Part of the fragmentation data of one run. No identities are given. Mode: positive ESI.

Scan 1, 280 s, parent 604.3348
(135.002, 3%)  (300.141, 4%)  (601.328, 3%)  (604.335, 100%)

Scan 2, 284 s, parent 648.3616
(647.345, 4%)  (648.361, 100%)

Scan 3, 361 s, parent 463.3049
(141.017, 46%)  (191.106, 100%)  (192.109, 15%)  (205.121, 71%)  (217.120, 68%)  (245.151, 24%)  (253.194, 33%)  (269.189, 15%)  (271.204, 44%)  (287.199, 43%)

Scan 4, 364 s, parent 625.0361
(477.988, 4%)  (540.006, 11%)  (558.016, 4%)  (622.029, 100%)  (623.032, 17%)

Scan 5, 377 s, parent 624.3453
(255.210, 10%)  (477.989, 5%)  (540.006, 13%)  (558.017, 4%)  (622.029, 100%)

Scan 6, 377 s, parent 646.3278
(179.067, 3%)  (451.282, 16%)  (469.292, 100%)  (470.294, 29%)  (471.304, 9%)  (511.306, 5%)  (644.013, 10%)  (646.327, 12%)

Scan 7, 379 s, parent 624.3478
(393.970, 3%)  (477.989, 5%)  (540.006, 13%)  (558.017, 4%)  (622.029, 100%)

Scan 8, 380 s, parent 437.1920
(303.119, 13%)  (437.193, 100%)

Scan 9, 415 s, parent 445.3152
(105.070, 5%)  (121.100, 12%)  (443.240, 4%)  (445.313, 100%)

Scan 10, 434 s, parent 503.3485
(289.174, 3%)  (317.257, 3%)  (467.297, 16%)  (503.354, 100%)

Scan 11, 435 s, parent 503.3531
(289.174, 2%)  (291.231, 3%)  (467.297, 4%)  (501.317, 3%)  (503.357, 100%)

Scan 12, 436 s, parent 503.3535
(124.935, 4%)  (467.298, 8%)  (487.344, 3%)  (501.310, 6%)  (501.378, 5%)  (503.356, 100%)

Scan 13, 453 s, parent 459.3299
(340.188, 7%)  (341.203, 5%)  (345.235, 6%)  (346.236, 4%)  (459.328, 100%)

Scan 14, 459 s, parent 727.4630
(345.243, 3%)  (727.459, 100%)

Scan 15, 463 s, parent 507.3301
(80.947, 3%)  (421.226, 3%)  (448.250, 2%)  (504.345, 2%)  (505.354, 5%)  (507.329, 100%)

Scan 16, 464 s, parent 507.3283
(289.174, 6%)  (331.217, 5%)  (489.355, 3%)  (505.301, 4%)  (505.348, 13%)  (507.329, 100%)

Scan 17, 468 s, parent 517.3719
(343.221, 3%)  (345.238, 3%)  (399.733, 2%)  (446.229, 15%)  (447.235, 3%)  (517.371, 100%)

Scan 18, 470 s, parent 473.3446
(109.100, 5%)  (140.036, 43%)  (149.128, 3%)  (157.100, 3%)  (197.134, 3%)  (437.336, 4%)  (473.343, 100%)

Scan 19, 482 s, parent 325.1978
(80.947, 7%)  (184.209, 10%)  (186.222, 100%)  (187.224, 12%)  (269.137, 7%)  (325.198, 24%)

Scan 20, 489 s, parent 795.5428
(497.327, 2%)  (795.545, 100%)

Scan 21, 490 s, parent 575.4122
(317.202, 2%)  (343.220, 2%)  (353.227, 1%)  (555.362, 2%)  (573.377, 3%)  (575.412, 100%)

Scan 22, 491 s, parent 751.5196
(751.518, 100%)

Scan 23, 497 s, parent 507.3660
(191.109, 5%)  (227.121, 25%)  (339.250, 100%)  (340.254, 17%)  (341.254, 9%)  (375.173, 6%)  (453.218, 26%)  (454.220, 6%)  (505.344, 17%)  (507.362, 34%)

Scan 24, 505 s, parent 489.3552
(80.948, 3%)  (263.046, 15%)  (264.046, 5%)  (319.110, 21%)  (375.172, 32%)  (376.179, 6%)  (431.235, 7%)  (473.358, 4%)  (487.341, 14%)  (489.354, 100%)

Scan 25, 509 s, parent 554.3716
(123.113, 4%)  (201.112, 5%)  (311.292, 4%)  (329.166, 4%)  (515.336, 6%)  (551.627, 18%)  (552.640, 4%)  (554.370, 100%)

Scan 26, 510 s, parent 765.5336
(198.868, 2%)  (373.210, 7%)  (374.218, 3%)  (375.216, 3%)  (765.536, 100%)

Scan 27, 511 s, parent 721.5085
(507.290, 1%)  (721.507, 100%)

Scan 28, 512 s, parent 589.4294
(287.198, 6%)  (520.276, 4%)  (553.350, 5%)  (587.366, 7%)  (587.550, 24%)  (589.429, 100%)

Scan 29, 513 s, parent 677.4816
(585.356, 1%)  (675.387, 2%)  (675.447, 1%)  (677.481, 100%)

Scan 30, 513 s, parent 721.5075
(519.261, 3%)  (721.511, 100%)

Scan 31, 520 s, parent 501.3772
(95.086, 4%)  (109.101, 2%)  (121.100, 2%)  (133.102, 3%)  (256.259, 2%)  (465.296, 3%)  (467.388, 2%)  (499.340, 4%)  (499.378, 2%)  (501.377, 100%)

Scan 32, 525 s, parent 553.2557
(119.083, 4%)  (125.097, 3%)  (361.229, 18%)  (419.181, 11%)  (471.370, 5%)  (521.316, 6%)  (550.631, 71%)  (551.339, 7%)  (551.630, 28%)  (553.256, 100%)

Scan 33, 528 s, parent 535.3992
(95.086, 5%)  (101.059, 4%)  (111.042, 3%)  (135.117, 3%)  (339.251, 100%)  (340.253, 16%)  (341.259, 4%)  (533.312, 4%)  (533.383, 13%)  (535.395, 25%)

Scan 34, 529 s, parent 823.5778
(823.401, 2%)  (823.468, 3%)  (823.578, 100%)

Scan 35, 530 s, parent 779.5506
(256.820, 3%)  (606.372, 2%)  (779.550, 100%)

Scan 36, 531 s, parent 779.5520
(605.380, 2%)  (779.551, 100%)

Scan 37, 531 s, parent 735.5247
(605.383, 1%)  (735.525, 100%)

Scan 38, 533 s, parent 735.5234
(559.344, 2%)  (735.525, 100%)

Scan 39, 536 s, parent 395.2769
(158.993, 23%)  (173.009, 15%)  (174.989, 31%)  (184.984, 19%)  (185.009, 14%)  (189.004, 21%)  (199.000, 22%)  (201.149, 18%)  (229.178, 14%)  (395.276, 100%)

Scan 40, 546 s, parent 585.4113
(361.233, 100%)  (362.236, 21%)  (585.411, 10%)

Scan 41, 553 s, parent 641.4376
(283.263, 17%)  (284.268, 5%)  (311.292, 10%)  (495.373, 5%)  (551.367, 6%)  (605.378, 6%)  (607.391, 50%)  (608.394, 16%)  (638.610, 7%)  (641.435, 100%)

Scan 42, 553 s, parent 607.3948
(283.265, 8%)  (361.233, 6%)  (401.221, 5%)  (493.356, 6%)  (551.369, 8%)  (589.439, 5%)  (605.422, 8%)  (607.392, 100%)

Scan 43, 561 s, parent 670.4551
(196.859, 3%)  (311.294, 17%)  (312.299, 9%)  (493.329, 7%)  (517.323, 3%)  (543.402, 3%)  (635.421, 4%)  (637.443, 7%)  (667.642, 9%)  (670.455, 100%)

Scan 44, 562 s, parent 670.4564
(283.261, 2%)  (284.269, 3%)  (311.292, 16%)  (312.298, 8%)  (493.334, 4%)  (515.318, 2%)  (635.425, 2%)  (637.446, 4%)  (667.640, 3%)  (670.457, 100%)

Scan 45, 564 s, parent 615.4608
(277.216, 6%)  (281.249, 8%)  (296.229, 11%)  (335.220, 10%)  (337.238, 25%)  (339.249, 11%)  (540.005, 6%)  (559.325, 9%)  (613.441, 21%)  (615.461, 100%)

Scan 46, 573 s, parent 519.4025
(219.135, 15%)  (237.143, 8%)  (239.161, 100%)  (240.166, 15%)  (303.229, 18%)  (304.233, 4%)  (321.240, 18%)  (322.246, 5%)  (517.385, 18%)  (519.402, 27%)

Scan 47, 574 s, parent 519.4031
(219.134, 9%)  (237.146, 7%)  (239.161, 100%)  (240.165, 10%)  (303.228, 13%)  (321.240, 11%)  (322.244, 4%)  (503.409, 4%)  (517.386, 15%)  (519.402, 24%)

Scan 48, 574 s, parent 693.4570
(171.102, 3%)  (211.094, 6%)  (227.127, 3%)  (437.215, 12%)  (438.225, 2%)  (483.365, 4%)  (505.351, 19%)  (506.353, 4%)  (661.436, 3%)  (693.457, 100%)

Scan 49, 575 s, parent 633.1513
(223.063, 3%)  (224.065, 2%)  (225.059, 2%)  (300.063, 2%)  (301.060, 2%)  (355.068, 3%)  (356.070, 4%)  (357.067, 8%)  (358.071, 3%)  (633.151, 100%)

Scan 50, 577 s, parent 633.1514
(223.061, 5%)  (225.045, 2%)  (268.994, 3%)  (286.010, 2%)  (287.010, 2%)  (301.059, 3%)  (355.068, 4%)  (356.069, 6%)  (357.071, 7%)  (633.150, 100%)

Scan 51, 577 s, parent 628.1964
(223.063, 59%)  (225.043, 20%)  (267.000, 20%)  (281.050, 30%)  (285.011, 31%)  (299.061, 41%)  (355.069, 100%)  (356.071, 37%)  (357.069, 26%)  (371.103, 28%)

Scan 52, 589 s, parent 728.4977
(589.374, 5%)  (685.445, 6%)  (728.500, 100%)

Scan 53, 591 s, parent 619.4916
(339.250, 77%)  (340.254, 17%)  (393.971, 21%)  (455.988, 19%)  (475.995, 23%)  (477.989, 41%)  (540.007, 100%)  (558.017, 33%)  (617.476, 16%)  (619.491, 92%)

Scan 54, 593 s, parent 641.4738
(184.888, 4%)  (283.264, 5%)  (311.289, 5%)  (325.209, 5%)  (359.217, 6%)  (361.233, 100%)  (362.237, 23%)  (363.242, 4%)  (639.455, 4%)  (641.475, 52%)

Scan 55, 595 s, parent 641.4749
(80.947, 4%)  (184.884, 4%)  (283.260, 8%)  (311.293, 7%)  (343.223, 6%)  (359.218, 6%)  (361.234, 100%)  (362.235, 27%)  (639.459, 5%)  (641.474, 51%)

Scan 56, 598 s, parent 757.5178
(258.816, 6%)  (284.815, 7%)  (361.237, 14%)  (446.712, 7%)  (504.673, 6%)  (619.505, 5%)  (641.472, 17%)  (642.484, 12%)  (663.455, 13%)  (757.520, 100%)

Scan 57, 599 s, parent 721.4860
(184.891, 8%)  (198.862, 5%)  (437.220, 9%)  (511.395, 5%)  (533.386, 12%)  (534.378, 5%)  (534.405, 6%)  (663.454, 14%)  (664.472, 8%)  (721.484, 100%)

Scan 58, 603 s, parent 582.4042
(80.948, 4%)  (125.093, 3%)  (184.888, 5%)  (558.025, 3%)  (582.404, 100%)

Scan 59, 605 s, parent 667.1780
(147.065, 30%)  (149.043, 23%)  (225.043, 28%)  (239.095, 29%)  (311.295, 69%)  (341.017, 75%)  (355.070, 37%)  (359.030, 100%)  (360.027, 33%)  (429.087, 38%)

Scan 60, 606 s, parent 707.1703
(223.062, 2%)  (225.058, 3%)  (301.060, 3%)  (343.017, 2%)  (355.069, 3%)  (356.070, 4%)  (357.068, 7%)  (358.070, 2%)  (359.030, 2%)  (707.170, 100%)

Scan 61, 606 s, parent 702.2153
(223.064, 49%)  (281.051, 28%)  (299.060, 22%)  (341.019, 21%)  (355.070, 100%)  (356.070, 32%)  (357.068, 20%)  (359.029, 30%)  (371.101, 25%)  (429.088, 21%)

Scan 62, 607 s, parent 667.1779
(147.066, 23%)  (149.044, 33%)  (221.082, 22%)  (225.043, 42%)  (311.295, 100%)  (341.017, 75%)  (355.070, 31%)  (359.030, 78%)  (360.030, 39%)  (429.087, 34%)

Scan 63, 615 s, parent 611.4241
(223.063, 3%)  (283.260, 4%)  (355.072, 6%)  (356.067, 4%)  (609.332, 6%)  (611.424, 100%)

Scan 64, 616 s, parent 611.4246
(184.886, 3%)  (224.067, 2%)  (285.013, 2%)  (355.065, 4%)  (609.363, 5%)  (611.425, 100%)

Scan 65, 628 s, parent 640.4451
(80.948, 5%)  (138.904, 3%)  (162.910, 4%)  (190.901, 4%)  (283.262, 6%)  (284.815, 4%)  (311.294, 3%)  (342.775, 3%)  (638.622, 3%)  (640.446, 100%)

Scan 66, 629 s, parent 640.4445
(80.948, 6%)  (138.907, 6%)  (184.892, 3%)  (283.264, 3%)  (284.811, 3%)  (311.296, 5%)  (640.445, 100%)

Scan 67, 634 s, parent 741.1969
(149.044, 43%)  (221.084, 31%)  (225.044, 31%)  (239.094, 35%)  (281.049, 100%)  (299.061, 88%)  (300.062, 39%)  (341.016, 48%)  (359.030, 64%)  (415.035, 41%)

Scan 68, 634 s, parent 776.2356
(223.062, 34%)  (266.999, 18%)  (281.051, 29%)  (299.062, 32%)  (341.018, 22%)  (355.069, 100%)  (356.070, 37%)  (359.028, 30%)  (371.100, 39%)  (429.089, 22%)

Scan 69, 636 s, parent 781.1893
(223.062, 4%)  (281.050, 5%)  (355.067, 6%)  (356.073, 6%)  (357.068, 4%)  (359.030, 4%)  (371.102, 4%)  (372.101, 3%)  (373.097, 5%)  (781.189, 100%)

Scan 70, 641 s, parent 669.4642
(107.970, 5%)  (190.900, 4%)  (284.814, 15%)  (311.295, 26%)  (312.298, 5%)  (342.771, 4%)  (666.644, 10%)  (669.467, 100%)

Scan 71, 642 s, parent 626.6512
(477.986, 5%)  (478.996, 5%)  (540.002, 7%)  (541.008, 14%)  (542.010, 7%)  (559.017, 6%)  (622.029, 7%)  (623.033, 100%)  (624.034, 74%)  (625.033, 7%)

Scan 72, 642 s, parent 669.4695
(162.904, 4%)  (165.924, 6%)  (190.903, 7%)  (284.813, 20%)  (285.811, 4%)  (311.294, 30%)  (312.297, 8%)  (359.039, 4%)  (667.640, 3%)  (669.466, 100%)

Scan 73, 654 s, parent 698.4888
(123.078, 4%)  (190.901, 23%)  (191.901, 6%)  (284.808, 4%)  (355.076, 5%)  (698.487, 100%)

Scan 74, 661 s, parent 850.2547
(223.064, 17%)  (299.063, 20%)  (341.017, 17%)  (355.069, 100%)  (356.070, 26%)  (357.070, 30%)  (359.028, 29%)  (371.102, 39%)  (429.087, 24%)  (445.119, 18%)

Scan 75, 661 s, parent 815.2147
(147.064, 19%)  (221.084, 20%)  (239.095, 22%)  (281.050, 24%)  (299.061, 62%)  (355.069, 100%)  (356.072, 32%)  (357.066, 23%)  (359.027, 18%)  (415.035, 24%)

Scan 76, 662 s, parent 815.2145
(147.064, 19%)  (149.045, 25%)  (221.084, 29%)  (239.094, 25%)  (281.048, 34%)  (299.061, 37%)  (341.018, 18%)  (355.070, 100%)  (356.071, 43%)  (415.041, 16%)

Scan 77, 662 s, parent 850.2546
(223.065, 23%)  (281.050, 16%)  (285.006, 16%)  (299.059, 26%)  (355.069, 100%)  (356.071, 35%)  (357.072, 19%)  (359.028, 23%)  (371.101, 31%)  (429.089, 26%)

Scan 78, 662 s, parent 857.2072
(190.902, 17%)  (284.049, 5%)  (299.064, 6%)  (355.065, 6%)  (356.065, 4%)  (357.067, 14%)  (358.062, 6%)  (431.090, 4%)  (855.208, 100%)  (857.210, 70%)

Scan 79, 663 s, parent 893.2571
(221.086, 17%)  (223.063, 14%)  (281.050, 23%)  (299.062, 27%)  (355.070, 100%)  (356.068, 30%)  (357.068, 24%)  (359.029, 30%)  (371.099, 34%)  (429.088, 25%)

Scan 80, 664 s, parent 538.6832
(281.293, 20%)  (282.278, 100%)  (283.282, 20%)  (299.307, 18%)  (318.792, 19%)  (336.799, 9%)  (363.791, 13%)  (381.797, 14%)  (408.791, 15%)  (453.785, 17%)

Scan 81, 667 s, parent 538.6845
(190.901, 14%)  (281.296, 18%)  (282.278, 100%)  (283.280, 27%)  (299.305, 20%)  (318.792, 19%)  (336.801, 10%)  (363.795, 12%)  (408.789, 22%)  (453.783, 10%)

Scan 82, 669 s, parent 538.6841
(187.036, 6%)  (282.280, 100%)  (283.284, 19%)  (299.306, 21%)  (318.793, 19%)  (336.806, 7%)  (381.796, 5%)  (408.789, 12%)  (426.803, 5%)  (453.787, 11%)

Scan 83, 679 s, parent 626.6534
(331.953, 4%)  (477.994, 5%)  (540.006, 5%)  (541.007, 13%)  (542.010, 7%)  (559.019, 7%)  (622.035, 5%)  (623.033, 100%)  (624.034, 70%)  (625.035, 13%)

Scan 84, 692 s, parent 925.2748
(281.050, 15%)  (299.063, 22%)  (341.017, 16%)  (355.070, 100%)  (356.068, 28%)  (357.067, 20%)  (359.027, 28%)  (371.102, 39%)  (372.107, 18%)  (429.088, 30%)

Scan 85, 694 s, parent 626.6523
(190.900, 7%)  (477.995, 5%)  (478.999, 7%)  (479.985, 5%)  (541.004, 15%)  (542.012, 6%)  (559.026, 6%)  (623.031, 100%)  (624.033, 67%)  (625.046, 9%)

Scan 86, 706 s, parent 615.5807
(82.946, 2%)  (137.058, 1%)  (190.903, 2%)  (253.105, 1%)  (329.159, 1%)  (540.022, 2%)  (613.553, 7%)  (615.582, 100%)

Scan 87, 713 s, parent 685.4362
(190.903, 1%)  (685.437, 100%)

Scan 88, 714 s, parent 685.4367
(685.437, 100%)

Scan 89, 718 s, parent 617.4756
(393.969, 6%)  (413.978, 6%)  (475.994, 9%)  (477.988, 11%)  (540.008, 38%)  (558.015, 11%)  (559.518, 100%)  (560.521, 40%)  (561.524, 9%)  (615.577, 26%)

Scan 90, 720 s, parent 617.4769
(393.977, 7%)  (455.989, 9%)  (475.993, 5%)  (477.992, 15%)  (540.005, 40%)  (558.018, 15%)  (559.518, 100%)  (560.523, 36%)  (561.521, 7%)  (615.578, 30%)

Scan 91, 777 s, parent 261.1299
(90.978, 4%)  (259.117, 6%)  (261.129, 100%)

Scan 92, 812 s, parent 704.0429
(248.898, 4%)  (622.032, 5%)  (644.009, 100%)  (645.013, 22%)

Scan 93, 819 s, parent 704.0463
(582.029, 6%)  (602.018, 7%)  (622.041, 5%)  (644.012, 100%)  (645.014, 21%)  (685.977, 6%)

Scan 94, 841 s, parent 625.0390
(477.991, 5%)  (540.009, 11%)  (558.019, 3%)  (622.032, 100%)  (623.035, 18%)

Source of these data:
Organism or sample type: Homo sapiens
MS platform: maXis
Preparation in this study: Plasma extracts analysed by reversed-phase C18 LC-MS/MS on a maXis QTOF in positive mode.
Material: blood plasma
Method: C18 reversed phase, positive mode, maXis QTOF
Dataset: ONR - Human-Plasma - QTOF
Tags: human, plasma
